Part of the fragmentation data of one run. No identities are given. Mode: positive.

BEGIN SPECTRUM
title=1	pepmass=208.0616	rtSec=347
125.989		7
143.996		9
146.959		10
168.024		11
169.031		8
170.020		10
176.039		28
182.074		8
184.042		8
185.046		82
194.052		100
197.054		14
199.060		26
208.062		81
END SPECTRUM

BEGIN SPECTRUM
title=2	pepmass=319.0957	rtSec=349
123.117		5
150.061		5
201.054		8
201.161		8
219.175		21
229.043		6
241.088		5
259.094		15
268.027		5
281.077		44
296.083		33
299.089		13
305.085		100
306.087		6
END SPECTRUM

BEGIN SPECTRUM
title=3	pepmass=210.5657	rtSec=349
155.952		9
167.037		13
170.021		12
185.046		100
187.963		7
188.052		11
194.051		98
197.055		37
198.059		10
199.074		7
200.045		7
200.077		8
206.058		34
208.060		49
END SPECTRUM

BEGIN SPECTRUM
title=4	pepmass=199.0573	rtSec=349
128.069		15
153.974		15
154.077		15
158.965		21
163.029		15
170.009		16
174.974		94
175.969		31
176.013		21
185.046		69
194.051		100
194.938		17
194.989		21
197.053		33
END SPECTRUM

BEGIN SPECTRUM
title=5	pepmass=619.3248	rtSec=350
134.046		4
145.104		4
203.071		5
259.140		4
259.167		12
264.110		4
274.936		4
293.137		4
299.086		6
337.104		8
358.910		4
359.121		4
361.233		100
362.233		16
END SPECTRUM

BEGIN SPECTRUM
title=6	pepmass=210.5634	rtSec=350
118.848		19
143.071		13
155.033		21
176.042		30
181.089		13
185.045		100
194.036		22
194.053		42
197.059		32
199.052		12
203.069		16
206.057		13
207.117		16
208.064		39
END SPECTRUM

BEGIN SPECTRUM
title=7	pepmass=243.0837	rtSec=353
131.047		16
152.064		12
157.068		17
159.078		15
173.058		19
175.036		100
181.065		10
189.054		24
199.076		18
201.049		19
203.070		10
213.912		9
218.047		11
227.072		19
END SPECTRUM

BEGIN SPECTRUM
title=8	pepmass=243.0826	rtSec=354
113.963		37
131.048		29
131.976		49
134.010		29
172.073		22
173.046		25
175.037		100
185.062		35
189.056		24
221.933		22
227.075		33
231.778		29
232.073		36
241.064		20
END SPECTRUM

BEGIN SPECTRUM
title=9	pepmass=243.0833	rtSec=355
97.989		76
115.997		29
131.044		51
131.971		72
133.058		26
173.060		32
175.040		82
189.053		41
200.041		30
201.054		100
201.077		32
227.069		89
229.065		50
241.077		39
END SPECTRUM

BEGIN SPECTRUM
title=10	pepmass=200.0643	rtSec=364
158.034		15
167.033		34
168.044		28
175.964		19
176.012		18
176.038		88
176.977		16
177.048		28
184.961		19
185.047		100
186.051		21
194.053		91
194.982		24
197.057		21
END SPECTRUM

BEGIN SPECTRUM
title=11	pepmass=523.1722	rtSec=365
259.095		3
265.082		100
266.085		15
281.079		16
282.081		5
283.093		2
296.079		2
299.089		7
END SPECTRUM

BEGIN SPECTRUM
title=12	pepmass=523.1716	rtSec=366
259.095		20
260.100		9
261.101		13
262.099		5
265.083		100
266.087		11
281.077		28
287.072		7
296.083		13
299.091		11
333.063		7
401.119		5
416.119		10
521.155		10
END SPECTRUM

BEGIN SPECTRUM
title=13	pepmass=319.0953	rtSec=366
205.051		8
229.047		5
241.084		8
259.095		29
278.069		12
281.076		34
287.076		39
296.080		98
297.086		8
299.087		8
305.085		100
306.084		9
315.053		7
317.095		7
END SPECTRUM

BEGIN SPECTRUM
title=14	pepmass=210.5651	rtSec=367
156.023		5
158.028		5
167.035		17
176.041		85
176.219		3
177.038		4
178.034		3
185.044		100
186.047		9
194.051		39
197.058		8
199.058		6
206.051		3
208.061		26
END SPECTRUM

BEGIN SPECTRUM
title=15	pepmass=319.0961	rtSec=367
176.041		6
205.048		10
243.064		7
259.096		30
260.103		5
278.071		10
281.077		29
287.075		36
296.081		81
296.305		7
299.086		8
305.086		100
315.051		7
317.097		6
END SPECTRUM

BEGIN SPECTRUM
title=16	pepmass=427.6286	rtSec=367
227.071		6
259.089		18
278.071		13
287.076		31
296.080		66
305.085		16
315.051		11
333.064		20
361.055		7
379.071		20
407.118		11
416.120		100
417.121		6
425.128		25
END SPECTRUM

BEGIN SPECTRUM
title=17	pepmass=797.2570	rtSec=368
281.077		100
282.080		13
299.088		38
300.089		4
322.103		4
539.086		2
539.167		38
540.170		13
END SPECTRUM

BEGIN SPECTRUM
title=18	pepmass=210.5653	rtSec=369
115.056		7
142.028		6
143.085		7
167.034		25
168.044		6
176.041		100
176.177		7
179.052		8
185.046		96
194.051		35
197.056		12
199.053		6
201.775		6
208.059		30
END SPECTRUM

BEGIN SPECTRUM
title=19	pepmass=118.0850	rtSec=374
113.963		4
118.085		100
END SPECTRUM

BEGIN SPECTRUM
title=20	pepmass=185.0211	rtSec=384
98.986		45
111.111		33
120.086		47
125.983		28
133.039		34
139.050		27
142.987		32
144.995		40
152.062		32
155.074		25
161.033		100
170.036		90
172.966		41
180.044		26
END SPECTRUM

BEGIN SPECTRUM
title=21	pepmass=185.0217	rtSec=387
84.956		31
88.055		10
101.949		10
133.966		19
139.001		24
142.983		29
143.996		19
161.030		41
162.005		36
170.042		100
174.970		37
179.045		26
182.052		53
END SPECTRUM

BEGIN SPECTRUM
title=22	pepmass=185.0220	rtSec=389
84.957		16
102.969		18
117.984		13
138.942		14
152.033		16
160.968		17
161.034		100
161.974		17
167.037		24
170.041		99
172.966		16
173.055		26
177.080		13
179.041		48
END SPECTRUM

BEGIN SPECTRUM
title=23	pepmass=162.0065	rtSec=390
81.068		32
101.947		30
117.052		43
119.078		21
120.079		30
128.050		55
129.068		62
132.092		49
132.966		51
133.103		100
END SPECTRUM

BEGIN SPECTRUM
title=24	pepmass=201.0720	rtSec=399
131.045		17
139.025		23
140.032		19
143.086		18
158.963		41
169.072		19
176.981		100
178.055		95
181.988		21
185.236		19
187.064		31
189.789		20
194.990		17
198.043		24
END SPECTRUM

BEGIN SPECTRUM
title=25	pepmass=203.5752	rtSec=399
129.063		6
160.045		13
162.154		6
169.202		7
170.964		7
171.043		9
177.046		11
178.056		100
179.056		8
184.986		8
187.061		41
192.074		12
201.000		6
201.072		41
END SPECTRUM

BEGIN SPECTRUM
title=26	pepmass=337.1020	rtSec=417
189.000		7
193.053		9
196.894		9
214.058		8
227.040		8
239.021		8
255.053		7
267.901		7
278.900		7
295.078		8
308.904		16
314.989		9
327.889		7
337.103		100
END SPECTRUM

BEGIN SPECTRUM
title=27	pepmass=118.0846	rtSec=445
105.528		3
118.085		100
END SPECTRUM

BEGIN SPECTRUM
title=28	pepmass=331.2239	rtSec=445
81.031		34
95.084		9
111.039		32
149.051		9
163.150		11
170.042		7
221.188		9
229.085		14
243.138		7
243.170		100
244.173		9
261.178		16
299.909		11
308.982		10
END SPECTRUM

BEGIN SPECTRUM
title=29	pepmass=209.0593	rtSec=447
84.957		20
125.986		11
143.996		100
145.019		27
158.982		15
162.008		29
163.028		15
167.013		21
172.047		14
181.023		20
185.976		14
195.111		12
197.054		12
204.061		31
END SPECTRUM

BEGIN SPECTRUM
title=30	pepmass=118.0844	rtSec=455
78.982		5
97.026		7
118.084		100
END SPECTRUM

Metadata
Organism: Citrus sinensis
Mass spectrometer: maXis 4G
Preparation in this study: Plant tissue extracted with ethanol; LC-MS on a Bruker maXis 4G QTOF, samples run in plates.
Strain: Valencia
Hlb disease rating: 3
Genotype: rootstock: Swingle
Material: Leaf
Data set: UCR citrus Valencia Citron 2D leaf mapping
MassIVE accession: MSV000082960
